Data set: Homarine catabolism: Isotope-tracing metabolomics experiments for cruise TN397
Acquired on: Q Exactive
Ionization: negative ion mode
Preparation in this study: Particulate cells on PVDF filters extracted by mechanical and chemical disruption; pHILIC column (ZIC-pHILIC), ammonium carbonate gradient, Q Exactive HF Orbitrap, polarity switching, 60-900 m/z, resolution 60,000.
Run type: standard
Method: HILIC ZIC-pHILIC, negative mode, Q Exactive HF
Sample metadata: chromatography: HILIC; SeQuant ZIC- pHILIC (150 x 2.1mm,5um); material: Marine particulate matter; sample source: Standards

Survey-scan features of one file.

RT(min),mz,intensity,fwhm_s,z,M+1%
7.65,180.0773,7.2e4,9,-,-
7.65,114.0550,6.7e4,8,-,-
7.65,115.0291,6.4e4,9,-,-
7.68,106.9798,2.0e5,11,-,-
7.68,61.0361,1.3e5,12,-,-
7.68,298.9571,1.3e5,14,-,-
7.68,61.0063,6.1e4,17,-,-
7.69,91.0389,6.2e4,86,-,-
7.69,122.9748,5.7e4,20,-,-
7.71,79.9562,2.0e5,14,-,-
7.71,336.0796,7.6e4,12,-,-
7.71,107.0370,7.2e4,34,-,-
7.72,418.1031,2.8e5,10,1,19
7.72,125.9898,9.6e4,12,-,-
7.72,272.9724,9.1e4,8,-,-
7.74,76.9869,3.1e5,12,-,-
7.74,146.9725,5.9e4,14,-,-
7.74,138.0300,5.5e4,15,-,-
7.74,113.0234,4.3e4,12,-,-
7.74,154.0866,4.3e4,19,-,-
7.75,121.0510,4.0e5,5,-,-
7.75,61.1153,2.5e5,37,-,-
7.75,99.0441,4.3e4,5,-,-
7.77,87.0189,6.9e4,29,-,-
7.84,173.9570,4.1e4,4,-,-
7.89,115.0027,4.5e4,13,-,-
7.92,114.9352,5.9e4,24,-,-
7.92,239.1401,4.8e4,8,-,-
7.92,134.8937,4.1e4,9,-,-
7.97,89.0233,4.0e5,25,-,-
7.97,164.0346,4.3e4,19,-,-
7.98,355.0999,5.1e4,22,-,-
7.98,136.9905,4.2e4,7,-,-
8.00,178.0716,2.4e5,15,-,-
8.04,116.0707,1.4e5,15,-,-
8.04,61.0267,1.1e5,10,-,-
8.04,471.9435,9.8e4,5,-,-
8.04,98.9657,5.5e4,52,-,-
8.04,143.0705,4.8e4,12,-,-
8.06,76.9868,3.0e5,4,-,-
8.06,73.0158,8.4e4,23,-,-
8.06,337.9065,6.7e4,40,-,-
8.07,257.9392,5.1e4,7,-,-
8.10,142.0501,9.5e4,26,-,-
8.10,477.1774,5.6e4,15,-,-
8.12,103.9979,4.1e4,11,-,-
8.13,122.0350,5.5e5,4,-,-
8.13,157.0513,5.3e5,4,-,-
8.13,159.0669,5.2e5,4,-,-
8.13,90.0087,4.5e5,4,-,-
8.13,175.0620,4.4e5,4,-,-
8.13,61.0013,4.2e5,6,-,-
8.13,186.0780,4.0e5,4,-,-
8.13,173.0827,3.9e5,4,-,-
8.13,135.0667,3.8e5,4,-,-
8.13,202.0728,2.9e5,4,-,-
8.13,146.0715,2.9e5,4,-,-
8.13,200.0938,2.8e5,5,-,-
8.13,149.0460,2.8e5,4,-,-
8.13,108.0557,2.8e5,4,-,-
8.13,172.0622,2.8e5,4,-,-
8.13,133.0398,2.8e5,4,-,-
8.13,144.0559,2.6e5,4,-,-
8.13,198.0782,2.4e5,4,-,-
8.13,119.0241,2.1e5,5,-,-
8.13,189.0778,2.1e5,4,-,-
8.13,160.0509,2.0e5,4,-,-
8.13,225.0892,1.8e5,4,-,-
8.13,174.0780,1.8e5,5,-,-
8.13,185.0826,1.7e5,5,-,-
8.13,116.0244,1.7e5,8,-,-
8.13,160.0621,1.6e5,4,-,-
8.13,161.0826,1.6e5,5,-,-
8.13,216.0890,1.6e5,4,-,-
8.13,162.0778,1.6e5,4,-,-
8.13,201.0779,1.6e5,6,-,-
8.13,161.0462,1.5e5,4,-,-
8.13,173.0462,1.4e5,6,-,-
8.13,148.0620,1.4e5,5,-,-
8.13,184.0623,1.4e5,4,-,-
8.13,178.0616,1.3e5,5,-,-
8.13,210.0784,1.2e5,4,-,-
8.13,191.0933,1.2e5,4,-,-
8.13,137.0460,1.1e5,3,-,-
8.13,193.0728,1.0e5,5,-,-
8.13,204.0889,1.0e5,5,-,-
8.13,94.0400,9.9e4,11,-,-
8.13,142.0402,9.5e4,6,-,-
8.13,158.0717,8.8e4,12,-,-
8.13,138.0300,8.7e4,27,-,-
8.13,176.0822,8.6e4,6,-,-
8.13,109.0509,8.5e4,7,-,-
8.13,96.9590,8.4e4,18,-,-
8.13,203.0934,8.3e4,6,-,-
8.13,101.0346,8.0e4,47,-,-
8.13,156.0559,7.2e4,7,-,-
8.13,164.0823,6.5e4,18,-,-
8.13,242.1045,6.1e4,8,-,-
8.13,188.0574,5.9e4,8,-,-
8.13,267.0865,5.9e4,14,-,-
